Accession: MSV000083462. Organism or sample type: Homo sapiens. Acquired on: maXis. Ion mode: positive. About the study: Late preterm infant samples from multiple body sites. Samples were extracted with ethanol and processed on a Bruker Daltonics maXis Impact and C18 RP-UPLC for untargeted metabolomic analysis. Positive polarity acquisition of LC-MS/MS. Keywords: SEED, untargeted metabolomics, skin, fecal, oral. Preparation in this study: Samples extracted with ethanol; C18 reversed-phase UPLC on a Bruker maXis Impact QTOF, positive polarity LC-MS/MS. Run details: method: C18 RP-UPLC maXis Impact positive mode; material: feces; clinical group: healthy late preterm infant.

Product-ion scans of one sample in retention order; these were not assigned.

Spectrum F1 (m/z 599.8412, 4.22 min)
80.0578; 42 / 87.0470; 51 / 89.0625; 343 / 99.0466; 91 / 101.0257; 42 / 102.0702; 89 / 124.0834; 86 / 133.0886; 529 / 134.0917; 38 / 144.0804; 84 / 145.0523; 1000 / 146.0557; 62 / 146.0969; 45 / 155.1024; 56 / 166.0931; 55 / 177.1153; 253 / 178.1193; 32 / 189.0789; 66 / 221.1424; 67 / 233.1064; 86 / 277.1342; 40 / 353.2549; 42 / 371.2649; 31

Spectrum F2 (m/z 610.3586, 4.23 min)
73.0316; 76 / 80.0575; 98 / 87.0467; 64 / 89.0624; 383 / 99.0468; 106 / 101.0256; 36 / 102.0702; 190 / 111.0761; 35 / 117.0936; 31 / 124.0837; 211 / 131.0724; 33 / 133.0885; 652 / 134.0918; 35 / 144.0796; 63 / 145.0522; 1000 / 146.0556; 76 / 146.0970; 99 / 155.1024; 102 / 166.0936; 46 / 177.1154; 262 / 178.1192; 35 / 189.0790; 34 / 221.1424; 57 / 233.1059; 59 / 277.1335; 33

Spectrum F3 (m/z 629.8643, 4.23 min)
87.0465; 31 / 89.0623; 268 / 99.0466; 67 / 101.0262; 33 / 102.0704; 46 / 124.0835; 57 / 133.0886; 508 / 134.0916; 33 / 144.0799; 189 / 145.0524; 1000 / 146.0560; 78 / 155.1026; 56 / 166.0938; 141 / 177.1154; 290 / 188.1070; 69 / 189.0789; 64 / 210.1204; 37 / 221.1422; 92 / 233.1065; 95 / 246.0977; 40 / 268.1119; 36 / 277.1333; 60 / 290.1258; 31 / 582.3364; 33

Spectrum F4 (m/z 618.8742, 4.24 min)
80.0581; 31 / 87.0469; 48 / 89.0624; 304 / 99.0465; 79 / 101.0258; 39 / 102.0701; 85 / 124.0830; 88 / 133.0886; 528 / 134.0920; 32 / 144.0797; 85 / 145.0523; 1000 / 146.0559; 69 / 146.0966; 60 / 155.1028; 67 / 166.0935; 51 / 177.1156; 267 / 189.0793; 60 / 221.1421; 76 / 233.1061; 93 / 277.1331; 57 / 393.9784; 41 / 455.9957; 40 / 476.0011; 50 / 477.9973; 94 / 540.0167; 227 / 558.0273; 85

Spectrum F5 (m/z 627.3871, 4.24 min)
87.0462; 46 / 89.0623; 302 / 99.0466; 71 / 102.0705; 56 / 124.0832; 63 / 133.0885; 534 / 134.0923; 35 / 144.0799; 178 / 145.0523; 1000 / 146.0555; 69 / 146.0967; 43 / 155.1026; 57 / 166.0932; 119 / 177.1155; 313 / 188.1070; 72 / 189.0791; 61 / 196.0901; 32 / 199.1288; 33 / 221.1426; 95 / 224.0843; 31 / 233.1054; 98 / 246.0979; 39 / 268.1117; 44 / 277.1329; 61 / 290.1257; 38 / 624.0452; 51

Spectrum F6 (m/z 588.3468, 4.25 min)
73.0324; 73 / 80.0571; 108 / 87.0475; 84 / 89.0624; 414 / 99.0471; 80 / 102.0702; 185 / 117.0945; 30 / 124.0833; 215 / 131.0723; 51 / 133.0881; 765 / 134.0923; 36 / 144.0796; 64 / 145.0521; 1000 / 146.0565; 65 / 146.0956; 69 / 155.1035; 77 / 166.0932; 55 / 175.1004; 40 / 177.1158; 274 / 189.0809; 44 / 221.1414; 48 / 233.1066; 50 / 343.1713; 34 / 525.2935; 32 / 569.3177; 36

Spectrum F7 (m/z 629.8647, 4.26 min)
73.0320; 38 / 80.0576; 52 / 87.0471; 55 / 89.0625; 366 / 99.0467; 76 / 101.0255; 33 / 102.0703; 123 / 124.0832; 131 / 133.0886; 598 / 134.0918; 32 / 144.0800; 101 / 145.0523; 1000 / 146.0554; 66 / 146.0971; 69 / 155.1023; 68 / 166.0937; 84 / 177.1154; 287 / 188.1062; 38 / 189.0787; 50 / 221.1422; 70 / 233.1058; 83 / 277.1321; 33

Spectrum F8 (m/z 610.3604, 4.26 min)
73.0311; 89 / 80.0574; 89 / 87.0465; 83 / 89.0622; 444 / 99.0465; 124 / 101.0247; 33 / 102.0700; 257 / 111.0754; 45 / 124.0838; 244 / 131.0727; 36 / 133.0886; 774 / 144.0799; 46 / 145.0521; 1000 / 146.0547; 59 / 146.0975; 127 / 155.1026; 125 / 177.1149; 285 / 189.0779; 58 / 221.1422; 50 / 233.1066; 56 / 277.1320; 35

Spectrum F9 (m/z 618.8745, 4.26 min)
87.0466; 65 / 89.0625; 347 / 99.0465; 96 / 102.0704; 78 / 124.0836; 77 / 131.0717; 50 / 133.0886; 559 / 144.0799; 108 / 145.0524; 1000 / 146.0563; 59 / 146.0966; 59 / 155.1024; 62 / 166.0933; 56 / 177.1152; 280 / 189.0797; 50 / 221.1417; 73 / 233.1060; 86 / 331.9594; 48 / 351.9667; 45 / 393.9764; 148 / 413.9832; 68 / 415.9801; 103 / 455.9942; 132 / 476.0014; 143 / 477.9970; 259 / 540.0157; 749 / 541.0169; 62 / 558.0269; 271

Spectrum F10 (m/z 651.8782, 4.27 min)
87.0468; 34 / 89.0623; 267 / 99.0467; 59 / 102.0702; 49 / 124.0839; 66 / 131.0727; 37 / 133.0885; 502 / 134.0922; 32 / 144.0799; 176 / 145.0522; 1000 / 146.0558; 70 / 146.0967; 40 / 155.1024; 42 / 166.0930; 145 / 177.1154; 302 / 178.1185; 30 / 188.1066; 86 / 189.0790; 76 / 210.1193; 43 / 216.1022; 30 / 221.1424; 104 / 233.1060; 103 / 246.0974; 32 / 277.1320; 68 / 337.1107; 141 / 604.3471; 31

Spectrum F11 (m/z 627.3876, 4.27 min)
73.0316; 62 / 80.0580; 84 / 87.0464; 78 / 89.0623; 456 / 99.0458; 91 / 101.0260; 35 / 102.0702; 119 / 124.0832; 150 / 131.0726; 46 / 133.0886; 673 / 134.0913; 36 / 144.0791; 102 / 145.0521; 1000 / 146.0564; 51 / 146.0970; 80 / 155.1027; 71 / 166.0934; 99 / 168.1092; 33 / 175.0993; 35 / 177.1152; 287 / 188.1064; 48 / 189.0784; 61 / 213.1268; 45 / 221.1414; 93 / 233.1056; 101 / 277.1317; 47 / 624.0458; 151

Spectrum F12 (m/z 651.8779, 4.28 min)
80.0572; 33 / 87.0467; 49 / 89.0624; 334 / 99.0467; 76 / 101.0255; 34 / 102.0701; 94 / 124.0833; 107 / 133.0885; 581 / 134.0920; 35 / 144.0799; 155 / 145.0521; 1000 / 146.0554; 69 / 146.0969; 77 / 155.1023; 72 / 166.0933; 102 / 177.1152; 296 / 188.1062; 53 / 189.0792; 64 / 221.1419; 89 / 233.1064; 83 / 277.1325; 55 / 337.1103; 184 / 338.1138; 31

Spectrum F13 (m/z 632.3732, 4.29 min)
73.0311; 80 / 80.0577; 109 / 86.0391; 33 / 87.0466; 91 / 89.0623; 462 / 99.0464; 91 / 101.0258; 44 / 102.0701; 226 / 117.0935; 33 / 124.0829; 260 / 131.0717; 32 / 133.0885; 758 / 134.0916; 49 / 144.0801; 61 / 145.0523; 1000 / 146.0561; 68 / 146.0963; 105 / 155.1021; 125 / 166.0931; 38 / 168.1094; 38 / 177.1153; 322 / 189.0787; 52 / 199.1289; 35 / 221.1419; 61 / 233.1053; 81 / 277.1318; 31

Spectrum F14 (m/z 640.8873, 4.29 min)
80.0577; 42 / 87.0467; 65 / 89.0627; 331 / 99.0468; 89 / 101.0259; 36 / 102.0704; 83 / 124.0833; 87 / 131.0732; 32 / 133.0886; 585 / 134.0923; 34 / 144.0790; 73 / 145.0522; 1000 / 146.0556; 75 / 146.0971; 74 / 155.1028; 65 / 166.0931; 57 / 175.0992; 39 / 177.1154; 293 / 189.0778; 59 / 221.1426; 99 / 233.1057; 102 / 277.1324; 63 / 639.3350; 39

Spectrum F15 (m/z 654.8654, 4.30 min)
73.0310; 51 / 80.0576; 78 / 87.0468; 76 / 89.0622; 337 / 99.0463; 88 / 102.0701; 180 / 124.0835; 216 / 131.0739; 35 / 133.0886; 665 / 134.0913; 35 / 144.0796; 85 / 145.0521; 1000 / 146.0555; 74 / 146.0967; 108 / 155.1024; 122 / 166.0923; 50 / 168.1102; 32 / 175.0993; 32 / 177.1155; 293 / 188.1075; 36 / 189.0791; 54 / 199.1295; 40 / 221.1419; 65 / 233.1059; 66 / 277.1343; 38 / 337.1113; 100 / 338.1136; 61 / 654.8585; 396

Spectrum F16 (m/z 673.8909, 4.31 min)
80.0573; 35 / 87.0462; 44 / 89.0621; 333 / 99.0467; 75 / 101.0258; 33 / 102.0698; 81 / 124.0837; 87 / 131.0728; 37 / 133.0886; 575 / 144.0798; 155 / 145.0520; 1000 / 146.0556; 72 / 146.0971; 63 / 155.1026; 63 / 166.0936; 111 / 177.1153; 312 / 188.1069; 73 / 189.0793; 61 / 210.1203; 31 / 221.1420; 95 / 233.1058; 101 / 277.1332; 53

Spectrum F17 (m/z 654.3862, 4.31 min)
73.0312; 60 / 80.0578; 118 / 86.0400; 43 / 87.0465; 81 / 89.0622; 394 / 99.0459; 70 / 101.0257; 46 / 102.0702; 239 / 117.0935; 39 / 124.0834; 250 / 131.0727; 35 / 133.0884; 712 / 134.0922; 45 / 144.0798; 39 / 145.0522; 1000 / 146.0560; 71 / 146.0967; 138 / 155.1022; 154 / 166.0928; 45 / 175.0988; 41 / 177.1152; 305 / 189.0790; 41 / 199.1297; 33 / 213.1268; 47 / 221.1424; 68 / 233.1056; 64 / 337.1107; 455 / 338.1146; 112

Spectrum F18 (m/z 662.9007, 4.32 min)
87.0468; 39 / 89.0624; 321 / 99.0467; 67 / 101.0253; 33 / 102.0701; 74 / 117.0927; 31 / 124.0832; 97 / 131.0737; 37 / 133.0885; 585 / 134.0921; 43 / 144.0795; 81 / 145.0523; 1000 / 146.0551; 67 / 146.0972; 50 / 155.1025; 81 / 166.0936; 56 / 175.1003; 35 / 177.1151; 296 / 189.0790; 69 / 199.1293; 33 / 221.1421; 94 / 233.1056; 98 / 277.1328; 58 / 661.3483; 43

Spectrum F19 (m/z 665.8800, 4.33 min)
73.0322; 33 / 80.0581; 31 / 87.0461; 62 / 89.0622; 359 / 99.0460; 76 / 101.0254; 50 / 102.0695; 83 / 117.0939; 30 / 124.0834; 116 / 133.0883; 655 / 144.0792; 98 / 145.0520; 1000 / 146.0547; 55 / 146.0963; 64 / 155.1018; 52 / 166.0938; 59 / 175.0987; 41 / 177.1155; 303 / 189.0786; 100 / 213.1263; 50 / 221.1414; 72 / 233.1056; 108 / 265.1665; 35 / 277.1327; 71 / 569.3237; 31

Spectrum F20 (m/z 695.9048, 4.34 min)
87.0461; 41 / 89.0623; 334 / 99.0462; 56 / 101.0259; 41 / 102.0707; 71 / 124.0832; 93 / 131.0730; 36 / 133.0883; 564 / 134.0918; 33 / 144.0797; 154 / 145.0519; 1000 / 146.0552; 71 / 146.0963; 54 / 155.1021; 70 / 166.0935; 115 / 175.0992; 33 / 177.1149; 324 / 188.1068; 81 / 189.0787; 74 / 199.1285; 39 / 210.1206; 33 / 221.1419; 86 / 233.1059; 103 / 277.1329; 66

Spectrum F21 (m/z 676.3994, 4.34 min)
73.0309; 56 / 80.0575; 117 / 87.0468; 79 / 89.0623; 450 / 99.0458; 79 / 101.0251; 35 / 102.0699; 234 / 111.0748; 46 / 124.0831; 295 / 131.0731; 51 / 133.0882; 908 / 134.0923; 54 / 144.0798; 85 / 145.0522; 1000 / 146.0557; 89 / 146.0967; 126 / 155.1026; 164 / 166.0936; 62 / 175.0977; 38 / 177.1150; 328 / 189.0790; 60 / 199.1279; 48 / 221.1418; 83 / 233.1059; 99 / 277.1324; 39 / 335.1906; 32 / 337.1120; 62 / 365.1419; 134

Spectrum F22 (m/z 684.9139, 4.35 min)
73.0323; 31 / 80.0565; 31 / 87.0466; 76 / 89.0625; 336 / 99.0463; 56 / 101.0261; 51 / 102.0702; 104 / 124.0831; 146 / 131.0716; 54 / 133.0882; 653 / 134.0916; 35 / 144.0792; 74 / 145.0522; 1000 / 146.0550; 57 / 146.0961; 78 / 155.1022; 61 / 166.0936; 43 / 175.0995; 33 / 177.1158; 301 / 189.0792; 77 / 199.1299; 42 / 221.1424; 72 / 233.1066; 115 / 277.1341; 78 / 683.3637; 61

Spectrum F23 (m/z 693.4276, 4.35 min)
87.0473; 45 / 89.0624; 290 / 99.0466; 53 / 102.0708; 80 / 124.0835; 79 / 131.0716; 33 / 133.0886; 581 / 134.0919; 33 / 144.0796; 135 / 145.0522; 1000 / 146.0549; 60 / 146.0967; 70 / 155.1016; 78 / 166.0936; 114 / 177.1144; 290 / 188.1061; 54 / 189.0786; 66 / 221.1416; 69 / 233.1052; 89 / 277.1330; 65 / 290.1248; 31

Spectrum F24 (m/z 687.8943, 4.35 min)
80.0566; 32 / 87.0461; 48 / 89.0621; 350 / 99.0463; 78 / 101.0247; 37 / 102.0702; 86 / 113.0625; 31 / 124.0828; 112 / 131.0723; 46 / 133.0886; 641 / 134.0921; 61 / 144.0799; 100 / 145.0520; 1000 / 146.0565; 64 / 146.0961; 78 / 155.1019; 58 / 166.0923; 66 / 175.0991; 43 / 177.1153; 290 / 189.0787; 67 / 221.1424; 101 / 233.1062; 102 / 277.1331; 57

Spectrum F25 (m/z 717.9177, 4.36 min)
87.0467; 52 / 89.0623; 314 / 99.0468; 83 / 101.0255; 33 / 102.0694; 59 / 124.0831; 91 / 131.0723; 33 / 133.0884; 596 / 144.0795; 146 / 145.0520; 1000 / 146.0554; 85 / 146.0966; 78 / 155.1021; 59 / 166.0934; 139 / 175.1010; 34 / 177.1148; 311 / 188.1067; 61 / 189.0795; 78 / 199.1306; 34 / 210.1191; 39 / 221.1413; 89 / 233.1053; 96 / 265.1673; 32 / 277.1331; 73

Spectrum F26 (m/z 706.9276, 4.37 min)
87.0470; 70 / 89.0624; 399 / 99.0466; 84 / 101.0261; 43 / 102.0700; 77 / 124.0833; 109 / 131.0722; 40 / 133.0884; 776 / 134.0914; 64 / 144.0796; 119 / 145.0522; 1000 / 146.0554; 72 / 146.0965; 105 / 155.1027; 89 / 166.0944; 83 / 175.0988; 43 / 177.1151; 313 / 178.1189; 41 / 188.1069; 46 / 189.0796; 79 / 199.1271; 48 / 221.1443; 121 / 233.1059; 99 / 277.1331; 77 / 321.1584; 39 / 365.1429; 69 / 569.3292; 40 / 705.3779; 65

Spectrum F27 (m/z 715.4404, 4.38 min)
87.0471; 33 / 89.0623; 376 / 99.0460; 60 / 102.0701; 74 / 117.0913; 31 / 124.0832; 116 / 131.0730; 40 / 133.0883; 613 / 134.0925; 31 / 144.0803; 116 / 145.0519; 1000 / 146.0562; 60 / 146.0961; 91 / 155.1028; 67 / 166.0929; 130 / 177.1152; 302 / 188.1055; 67 / 189.0796; 75 / 199.1275; 43 / 221.1407; 79 / 233.1048; 138 / 246.0990; 41 / 265.1680; 33 / 277.1320; 91

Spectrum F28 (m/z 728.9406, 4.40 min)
87.0465; 77 / 89.0622; 405 / 99.0468; 98 / 101.0251; 46 / 102.0720; 38 / 113.0624; 37 / 117.0937; 39 / 124.0831; 73 / 131.0721; 50 / 133.0885; 701 / 134.0917; 37 / 144.0784; 82 / 145.0518; 1000 / 146.0554; 65 / 146.0965; 55 / 155.1025; 111 / 166.0937; 69 / 177.1157; 378 / 188.1053; 53 / 189.0773; 74 / 199.1286; 50 / 221.1416; 78 / 233.1047; 121 / 277.1299; 80 / 283.1790; 46 / 299.1416; 53 / 391.1691; 39 / 727.3819; 103

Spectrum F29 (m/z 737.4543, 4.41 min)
87.0476; 61 / 89.0620; 302 / 99.0447; 53 / 102.0698; 104 / 124.0834; 113 / 131.0737; 60 / 133.0881; 665 / 144.0796; 141 / 145.0520; 1000 / 146.0528; 84 / 146.0969; 79 / 155.1014; 79 / 166.0937; 116 / 175.0997; 43 / 177.1150; 355 / 188.1069; 92 / 189.0796; 85 / 210.1188; 57 / 213.1273; 44 / 221.1420; 87 / 233.1051; 84 / 277.1354; 63 / 377.1523; 39 / 378.1577; 36 / 475.1817; 46 / 525.2911; 36 / 734.4019; 38 / 735.4065; 43

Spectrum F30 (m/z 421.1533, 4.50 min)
109.1050; 10 / 135.0859; 9 / 137.0969; 8 / 145.1045; 10 / 149.0633; 14 / 157.1037; 16 / 159.1211; 8 / 173.1005; 8 / 173.1363; 10 / 180.9935; 19 / 189.1151; 9 / 211.1488; 13 / 227.1554; 8 / 252.1878; 8 / 253.1624; 9 / 299.1101; 10 / 305.1082; 8 / 333.1005; 14 / 335.2401; 8 / 351.2313; 14 / 353.2547; 10 / 369.2477; 11 / 375.2181; 8 / 385.3131; 8 / 418.2618; 9 / 419.2483; 57 / 419.3009; 18 / 421.1534; 1000

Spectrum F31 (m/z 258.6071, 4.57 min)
95.0516; 40 / 105.0357; 1000 / 106.0387; 112 / 160.9935; 53 / 163.0781; 405 / 164.0816; 62 / 179.0050; 113 / 197.0145; 207 / 215.0259; 332

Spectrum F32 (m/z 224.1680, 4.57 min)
79.0582; 44 / 91.0554; 52 / 93.0719; 55 / 94.0667; 41 / 95.0514; 49 / 107.0857; 66 / 108.0827; 43 / 109.0670; 32 / 117.0734; 53 / 119.0754; 110 / 120.0830; 61 / 121.0896; 72 / 125.0993; 62 / 131.0756; 43 / 134.0485; 36 / 134.0989; 1000 / 135.1029; 109 / 144.0805; 32 / 145.0946; 45 / 146.0993; 121 / 147.1055; 34 / 188.1466; 50

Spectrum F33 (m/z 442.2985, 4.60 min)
184.1360; 1000 / 185.1390; 113 / 297.2229; 31 / 442.2980; 105

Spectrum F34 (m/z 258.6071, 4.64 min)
77.0420; 41 / 85.0306; 135 / 95.0515; 51 / 105.0356; 1000 / 105.0720; 60 / 106.0390; 98 / 107.0506; 49 / 112.9937; 34 / 119.0879; 48 / 131.0046; 42 / 133.1031; 33 / 144.1040; 67 / 160.9934; 154 / 162.1151; 190 / 163.0780; 359 / 164.0827; 39 / 179.0041; 350 / 189.0447; 30 / 191.0618; 39 / 197.0148; 555 / 198.0176; 55 / 215.0258; 922 / 216.0295; 70 / 233.0356; 66

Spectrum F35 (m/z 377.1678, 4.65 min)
85.0302; 49 / 105.0354; 364 / 145.0730; 121 / 149.0641; 47 / 154.0776; 38 / 160.9945; 80 / 163.0787; 182 / 164.0818; 36 / 173.0525; 49 / 179.0037; 260 / 191.0620; 122 / 197.0143; 468 / 197.0855; 236 / 198.0157; 38 / 206.0913; 104 / 209.0704; 98 / 215.0260; 732 / 216.0307; 59 / 233.0372; 57 / 237.0454; 38 / 255.0574; 42 / 258.1049; 1000 / 259.1068; 45 / 277.0797; 126 / 295.0900; 490 / 296.0946; 73 / 313.1010; 309 / 314.1053; 51

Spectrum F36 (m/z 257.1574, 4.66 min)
77.0424; 37 / 79.0575; 41 / 81.0727; 36 / 85.0307; 322 / 91.0568; 106 / 93.0723; 45 / 95.0496; 61 / 95.0882; 59 / 102.0946; 33 / 103.0413; 59 / 105.0359; 1000 / 105.0720; 129 / 106.0386; 72 / 107.0513; 57 / 119.0879; 68 / 133.0665; 48 / 144.1035; 165 / 147.0830; 31 / 160.9942; 61 / 162.1153; 364 / 163.0781; 390 / 164.0830; 43 / 165.0931; 47 / 179.0048; 156 / 197.0148; 287 / 198.0182; 47 / 215.0257; 472 / 216.0278; 31

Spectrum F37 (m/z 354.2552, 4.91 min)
143.0876; 1000 / 145.1029; 973 / 155.0882; 211 / 157.1041; 800 / 159.1187; 194 / 169.1034; 406 / 170.1114; 323 / 171.1183; 375 / 183.1192; 629 / 184.1256; 198 / 185.1353; 585 / 196.1265; 285 / 197.1349; 375 / 199.1501; 454 / 209.1352; 729 / 210.1411; 247 / 225.1671; 625 / 227.1453; 575 / 235.1512; 896 / 236.1545; 216 / 245.1571; 806 / 249.1666; 258 / 253.1615; 612 / 271.1712; 589 / 285.1884; 332 / 297.1889; 683 / 317.2302; 382 / 335.2411; 395

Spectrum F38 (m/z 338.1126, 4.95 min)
85.0315; 318 / 105.0351; 289 / 119.0860; 294 / 133.1024; 294 / 137.0979; 270 / 153.0939; 321 / 171.1253; 212 / 178.1263; 613 / 209.1365; 687 / 210.1396; 437 / 227.1467; 305 / 293.2263; 223 / 336.1900; 292 / 338.1143; 1000

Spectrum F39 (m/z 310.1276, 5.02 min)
71.0154; 100 / 86.9930; 33 / 100.0236; 139 / 116.0186; 308 / 118.0339; 203 / 166.9582; 1000 / 167.9617; 44 / 168.9548; 43 / 184.9695; 117

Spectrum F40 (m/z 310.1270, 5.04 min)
71.0150; 152 / 100.0237; 150 / 107.0883; 31 / 116.0179; 314 / 118.0332; 219 / 136.1133; 54 / 166.9584; 1000 / 168.9550; 53 / 184.9703; 57

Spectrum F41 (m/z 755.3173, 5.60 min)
149.0607; 33 / 195.1189; 56 / 253.1617; 123 / 287.1407; 32 / 299.1417; 850 / 300.1400; 37 / 313.1815; 69 / 314.1789; 31 / 365.1427; 52 / 367.2184; 28 / 379.1198; 43 / 395.1856; 27 / 409.1665; 28 / 409.2654; 30 / 439.1431; 38 / 455.2097; 27 / 475.1753; 269 / 515.2283; 40 / 575.2469; 122 / 576.2524; 50 / 584.2715; 31 / 635.2719; 156 / 636.2751; 81 / 695.2917; 390 / 696.2980; 150 / 697.3036; 39 / 753.4788; 48 / 755.3159; 1000

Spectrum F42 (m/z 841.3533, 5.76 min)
131.0854; 21 / 143.0893; 15 / 169.1021; 14 / 237.1636; 14 / 251.1790; 14 / 279.1772; 60 / 299.1393; 26 / 339.1978; 71 / 340.2012; 14 / 399.2159; 25 / 481.2212; 17 / 541.2361; 27 / 601.2695; 58 / 602.2693; 16 / 661.2840; 99 / 662.2863; 37 / 721.3044; 130 / 722.3155; 65 / 723.3077; 22 / 781.3299; 340 / 782.3327; 163 / 783.3294; 41 / 837.5138; 17 / 839.4860; 15 / 839.5403; 23 / 841.3511; 1000

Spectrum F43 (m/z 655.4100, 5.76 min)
95.0863; 45 / 109.1017; 81 / 111.1193; 41 / 121.1020; 74 / 123.1164; 52 / 137.1329; 58 / 149.1022; 38 / 163.1105; 38 / 165.0923; 1000 / 166.0944; 82 / 179.1080; 37 / 191.1084; 62 / 203.1071; 78 / 205.1240; 276 / 217.1238; 89 / 231.1378; 79 / 337.1059; 870 / 338.1096; 930 / 339.1145; 198 / 341.1943; 197 / 369.2787; 82 / 394.2924; 51 / 425.3435; 579 / 426.3493; 205 / 443.3599; 79 / 555.2688; 41 / 652.4586; 41 / 653.3489; 62

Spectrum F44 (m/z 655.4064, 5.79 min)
81.0706; 50 / 95.0876; 79 / 109.1015; 68 / 123.1171; 80 / 133.0868; 42 / 137.1333; 96 / 149.0968; 51 / 165.0921; 1000 / 166.0962; 130 / 177.0919; 59 / 191.1064; 63 / 203.1078; 42 / 205.1231; 185 / 231.1393; 151 / 245.1549; 47 / 287.2044; 46 / 289.2144; 44 / 301.2196; 53 / 315.2312; 41 / 337.1075; 771 / 338.1099; 739 / 339.1136; 162 / 341.1966; 97 / 369.2834; 63 / 425.3437; 716 / 426.3475; 191 / 443.3524; 101 / 653.3643; 104

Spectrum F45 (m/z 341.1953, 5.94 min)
105.0339; 1000 / 107.0854; 47 / 135.1146; 50 / 149.0588; 61 / 161.0598; 45 / 163.0766; 845 / 164.0792; 130 / 215.0230; 55 / 269.1392; 46 / 285.1317; 78 / 341.1955; 311

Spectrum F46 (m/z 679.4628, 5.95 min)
335.2220; 45 / 337.1055; 385 / 338.1055; 99 / 363.1208; 47 / 365.1367; 878 / 366.1419; 222 / 367.1452; 43 / 501.3553; 252 / 502.3559; 73 / 677.3879; 61 / 677.4518; 51 / 679.4641; 1000

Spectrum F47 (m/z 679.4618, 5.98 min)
337.1064; 517 / 338.1085; 78 / 363.1186; 40 / 365.1366; 1000 / 365.2291; 34 / 366.1410; 246 / 367.1450; 37 / 501.3546; 299 / 502.3570; 86 / 677.3519; 31 / 677.3904; 47 / 679.4622; 568

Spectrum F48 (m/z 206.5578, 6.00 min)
77.0413; 155 / 95.0507; 377 / 105.0365; 1000 / 149.0949; 62 / 150.9864; 109 / 160.9920; 230 / 165.9939; 75 / 179.0014; 542 / 197.0128; 862 / 198.0175; 71

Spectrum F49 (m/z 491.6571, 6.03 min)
105.0343; 391 / 106.0381; 33 / 149.0601; 618 / 150.0635; 66 / 179.0018; 39 / 197.0122; 65 / 215.0228; 100 / 267.0545; 61 / 285.0648; 83 / 334.0972; 1000 / 335.1004; 124 / 345.0653; 35 / 371.0812; 125 / 372.0839; 30 / 389.0919; 92 / 475.1075; 291 / 476.1111; 85

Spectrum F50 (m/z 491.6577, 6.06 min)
105.0343; 389 / 106.0377; 31 / 149.0601; 602 / 150.0635; 61 / 179.0014; 40 / 197.0128; 70 / 215.0230; 101 / 267.0542; 70 / 285.0653; 83 / 334.0974; 1000 / 335.1006; 128 / 345.0654; 40 / 371.0818; 132 / 389.0919; 87 / 475.1080; 293 / 476.1113; 85

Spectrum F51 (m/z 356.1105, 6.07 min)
105.0344; 455 / 119.0503; 102 / 149.0603; 1000 / 150.0637; 39 / 179.0025; 38 / 197.0126; 68 / 215.0232; 113 / 285.0659; 39 / 311.0821; 46
